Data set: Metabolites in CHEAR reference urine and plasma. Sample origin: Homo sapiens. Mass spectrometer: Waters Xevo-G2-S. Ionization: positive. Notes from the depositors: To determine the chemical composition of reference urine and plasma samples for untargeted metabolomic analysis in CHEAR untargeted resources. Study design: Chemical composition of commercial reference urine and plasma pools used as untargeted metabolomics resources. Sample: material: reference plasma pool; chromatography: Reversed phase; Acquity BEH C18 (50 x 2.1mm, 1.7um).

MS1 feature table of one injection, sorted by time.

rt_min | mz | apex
4.90 | 315.882 | 4.6e2
4.90 | 286.915 | 4.0e2
4.90 | 142.964 | 3.5e2
4.90 | 111.040 | 3.2e2
4.90 | 119.089 | 2.9e2
4.92 | 222.115 | 5.9e2
4.92 | 254.076 | 5.1e2
4.92 | 301.074 | 4.9e2
4.92 | 294.864 | 3.7e2
4.92 | 291.031 | 3.4e2
4.92 | 179.125 | 2.8e2
4.94 | 303.884 | 1.6e3
4.94 | 1133.493 | 5.6e2
4.94 | 304.897 | 4.2e2
4.94 | 1114.576 | 3.9e2
4.94 | 173.979 | 3.7e2
4.94 | 195.526 | 3.5e2
4.94 | 280.891 | 3.5e2
4.94 | 1177.491 | 2.2e2
4.94 | 123.053 | 2.0e2
4.96 | 278.898 | 6.7e2
4.96 | 177.968 | 6.6e2
4.96 | 217.106 | 3.5e2
4.96 | 162.908 | 3.0e2
4.96 | 170.098 | 2.6e2
4.98 | 322.887 | 8.3e2
4.99 | 225.913 | 8.7e2
4.99 | 284.910 | 8.2e2
4.99 | 389.126 | 6.9e2
4.99 | 287.889 | 6.4e2
4.99 | 142.989 | 4.9e2
4.99 | 267.942 | 3.9e2
4.99 | 392.035 | 3.8e2
4.99 | 297.619 | 3.5e2
4.99 | 130.159 | 3.2e2
5.01 | 280.095 | 9.2e2
5.03 | 168.080 | 1.2e3
5.03 | 575.255 | 4.4e2
5.04 | 1134.534 | 1.6e3
5.04 | 171.104 | 1.3e3
5.04 | 130.066 | 4.3e2
5.04 | 327.984 | 4.2e2
5.06 | 600.241 | 8.8e2
5.06 | 131.535 | 6.5e2
5.06 | 297.614 | 5.2e2
5.06 | 195.121 | 4.6e2
5.06 | 282.903 | 4.3e2
5.06 | 183.984 | 3.6e2
5.08 | 258.886 | 6.4e2
5.08 | 183.989 | 6.3e2
5.08 | 224.129 | 5.2e2
5.08 | 1164.478 | 2.5e2
5.10 | 271.916 | 5.8e2
5.10 | 173.079 | 5.1e2
5.10 | 441.163 | 4.1e2
5.10 | 141.000 | 3.1e2
5.10 | 112.519 | 3.1e2
5.12 | 389.252 | 1.5e3
5.12 | 275.054 | 7.3e2
5.12 | 272.902 | 6.3e2
5.12 | 170.981 | 4.3e2
5.12 | 195.996 | 3.5e2
5.12 | 154.986 | 3.4e2
5.12 | 160.964 | 3.1e2
5.13 | 255.944 | 9.9e2
5.13 | 205.963 | 7.4e2
5.13 | 286.905 | 4.5e2
5.13 | 132.532 | 3.7e2
5.13 | 410.824 | 3.5e2
5.13 | 312.860 | 3.4e2
5.13 | 243.923 | 2.8e2
5.15 | 288.919 | 1.5e3
5.15 | 267.940 | 5.0e2
5.15 | 181.988 | 4.7e2
5.15 | 308.885 | 4.7e2
5.15 | 585.051 | 4.5e2
5.15 | 241.883 | 4.2e2
5.15 | 180.991 | 3.8e2
5.15 | 149.957 | 3.3e2
5.17 | 244.920 | 3.7e2
5.17 | 388.043 | 3.6e2
5.17 | 280.890 | 3.5e2
5.17 | 413.099 | 2.5e2
5.18 | 1135.538 | 5.9e2
5.18 | 392.813 | 5.6e2
5.18 | 271.921 | 4.9e2
5.18 | 351.988 | 4.2e2
5.18 | 268.061 | 4.2e2
5.18 | 123.049 | 3.8e2
5.18 | 139.964 | 3.3e2
5.20 | 186.981 | 1.3e3
5.20 | 390.040 | 6.1e2
5.20 | 201.994 | 4.7e2
5.20 | 601.020 | 4.2e2
5.20 | 238.944 | 2.9e2
5.20 | 171.993 | 2.4e2
5.22 | 142.985 | 5.3e2
5.22 | 111.537 | 5.2e2
5.22 | 293.854 | 4.9e2
5.22 | 176.973 | 3.4e2
5.22 | 221.021 | 3.0e2
5.22 | 256.912 | 2.7e2
5.22 | 312.863 | 2.6e2
5.24 | 278.893 | 7.5e2
5.24 | 575.248 | 5.6e2
5.24 | 143.978 | 5.2e2
5.24 | 251.083 | 3.9e2
5.24 | 1155.518 | 3.7e2
5.24 | 298.867 | 3.3e2
5.24 | 297.031 | 3.2e2
5.24 | 129.979 | 2.6e2
5.26 | 273.916 | 7.2e2
5.26 | 292.025 | 4.7e2
5.26 | 242.889 | 3.8e2
5.26 | 190.989 | 2.9e2
5.27 | 213.148 | 1.5e3
5.27 | 286.881 | 5.9e2
5.27 | 173.981 | 4.6e2
5.27 | 199.182 | 3.6e2
5.27 | 253.910 | 3.4e2
5.27 | 390.840 | 2.7e2
5.29 | 236.940 | 1.1e3
5.29 | 405.082 | 9.7e2
5.29 | 144.995 | 7.6e2
5.29 | 275.888 | 7.0e2
5.29 | 337.107 | 6.0e2
5.29 | 594.226 | 5.9e2
5.29 | 399.030 | 4.7e2
5.29 | 294.864 | 4.6e2
5.29 | 102.536 | 4.6e2
5.29 | 126.972 | 4.2e2
5.29 | 241.885 | 4.2e2
5.29 | 195.119 | 3.8e2
5.29 | 100.510 | 3.1e2
5.32 | 1133.518 | 9.8e2
5.32 | 1133.554 | 8.0e2
5.32 | 177.968 | 7.0e2
5.32 | 282.903 | 6.0e2
5.32 | 114.972 | 4.9e2
5.32 | 1112.487 | 2.7e2
5.34 | 173.984 | 3.5e2
5.34 | 111.041 | 3.3e2
5.34 | 126.989 | 3.3e2
5.34 | 289.893 | 3.1e2
5.34 | 171.143 | 3.1e2
5.34 | 98.961 | 2.6e2
5.36 | 304.891 | 8.7e2
5.36 | 111.522 | 6.2e2
5.36 | 141.000 | 6.1e2
5.36 | 360.845 | 3.2e2
5.38 | 144.982 | 1.3e3
5.38 | 296.860 | 6.0e2
5.38 | 580.267 | 4.7e2
5.38 | 227.945 | 3.8e2
5.38 | 159.961 | 3.4e2
5.40 | 224.131 | 3.8e2
5.41 | 306.892 | 1.4e3
5.41 | 143.073 | 1.3e3
5.41 | 278.895 | 9.2e2
5.41 | 331.884 | 5.9e2
5.41 | 484.137 | 4.0e2
5.41 | 207.176 | 3.2e2
5.41 | 108.070 | 2.8e2
5.41 | 142.994 | 2.6e2
5.43 | 220.935 | 7.7e2
5.43 | 297.617 | 6.0e2
5.43 | 397.188 | 4.9e2
5.43 | 183.986 | 4.8e2
5.43 | 286.904 | 4.8e2
5.43 | 594.239 | 4.5e2
5.43 | 180.991 | 3.8e2
5.43 | 400.802 | 2.8e2
5.45 | 255.943 | 1.2e3
5.45 | 140.994 | 1.1e3
5.45 | 154.990 | 7.3e2
5.45 | 201.011 | 6.2e2
5.45 | 143.959 | 6.0e2
5.45 | 322.888 | 6.0e2
5.45 | 247.892 | 4.6e2
5.45 | 195.525 | 4.4e2
5.45 | 285.912 | 4.2e2
5.45 | 185.986 | 4.0e2
5.45 | 401.838 | 3.9e2
5.45 | 391.078 | 3.9e2
5.46 | 288.923 | 1.1e3
5.46 | 271.916 | 7.1e2
5.46 | 575.748 | 6.6e2
5.46 | 182.962 | 5.2e2
5.46 | 162.908 | 4.4e2
5.46 | 388.043 | 4.1e2
5.46 | 370.840 | 3.7e2
5.46 | 383.859 | 3.1e2
5.46 | 327.986 | 3.0e2
5.48 | 186.019 | 9.0e2
5.48 | 173.980 | 5.0e2
5.50 | 238.046 | 6.2e2
5.50 | 98.513 | 5.1e2
5.50 | 133.063 | 3.6e2
5.52 | 334.133 | 1.4e3
5.52 | 102.537 | 7.2e2
